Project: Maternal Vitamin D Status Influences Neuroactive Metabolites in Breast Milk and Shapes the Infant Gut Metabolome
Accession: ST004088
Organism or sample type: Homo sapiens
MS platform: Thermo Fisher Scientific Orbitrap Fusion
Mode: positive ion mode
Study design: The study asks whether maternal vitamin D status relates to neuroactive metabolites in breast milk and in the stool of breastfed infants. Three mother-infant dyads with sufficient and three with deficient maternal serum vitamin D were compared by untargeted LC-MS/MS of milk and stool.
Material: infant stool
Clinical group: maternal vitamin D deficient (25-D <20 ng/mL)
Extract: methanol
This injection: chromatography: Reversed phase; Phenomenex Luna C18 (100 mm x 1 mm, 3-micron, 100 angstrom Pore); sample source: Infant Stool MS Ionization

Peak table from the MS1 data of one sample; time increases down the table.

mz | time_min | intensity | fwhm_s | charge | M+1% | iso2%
141.9833 | 30.69 | 6.9e4 | 27 | - | - | -
310.3105 | 30.69 | 1.7e4 | 4 | - | - | -
146.9803 | 30.74 | 1.3e5 | 4 | - | - | -
112.0180 | 30.74 | 1.2e5 | 5 | - | - | -
162.0761 | 30.74 | 9.7e4 | 18 | - | - | -
247.1666 | 30.74 | 9.0e4 | 3 | - | - | -
261.1309 | 30.74 | 8.2e4 | 10 | - | - | -
149.9308 | 30.74 | 7.0e4 | 141 | - | - | -
305.1571 | 30.74 | 6.5e4 | 6 | 1 | 15 | -
434.3013 | 30.74 | 4.0e4 | 3 | - | - | -
239.1489 | 30.74 | 2.7e4 | 10 | - | - | -
144.0655 | 30.74 | 2.3e4 | 3 | - | - | -
132.1020 | 30.74 | 2.3e4 | 3 | - | - | -
125.0903 | 30.74 | 2.3e4 | 18 | - | - | -
550.6282 | 30.74 | 2.0e4 | 2 | - | - | -
158.1540 | 30.74 | 1.9e4 | 7 | - | - | -
639.5558 | 30.74 | 1.9e4 | 3 | - | - | -
186.9810 | 30.74 | 1.8e4 | 5 | - | - | -
437.2357 | 30.74 | 1.8e4 | 6 | - | - | -
380.2364 | 30.74 | 1.7e4 | 5 | 2 | 48 | -
174.0761 | 30.74 | 1.7e4 | 3 | - | - | -
573.4544 | 30.74 | 1.6e4 | 5 | - | - | -
129.0547 | 30.74 | 1.5e4 | 10 | - | - | -
384.3473 | 30.74 | 1.5e4 | 5 | - | - | -
111.0206 | 30.79 | 4.6e4 | 4 | - | - | -
112.0180 | 30.85 | 9.9e4 | 4 | - | - | -
603.4824 | 30.86 | 8.3e4 | 3 | - | - | -
639.5555 | 30.86 | 1.9e4 | 5 | - | - | -
641.5713 | 30.86 | 1.8e4 | 2 | - | - | -
621.4329 | 30.86 | 1.5e4 | 3 | - | - | -
100.5100 | 30.87 | 3.0e4 | 2 | - | - | -
146.9803 | 30.91 | 1.2e5 | 6 | - | - | -
643.5869 | 30.91 | 8.6e4 | 3 | 1 | 51 | 10
338.3417 | 30.91 | 7.6e4 | 3 | 1 | 25 | -
379.2386 | 30.91 | 4.1e4 | 3 | - | - | -
604.4858 | 30.91 | 3.8e4 | 3 | - | - | -
114.0914 | 30.91 | 3.1e4 | 59 | - | - | -
531.4077 | 30.91 | 2.7e4 | 3 | 1 | 32 | -
393.2095 | 30.91 | 2.6e4 | 12 | 1 | 18 | -
115.9641 | 30.91 | 2.3e4 | 22 | - | - | -
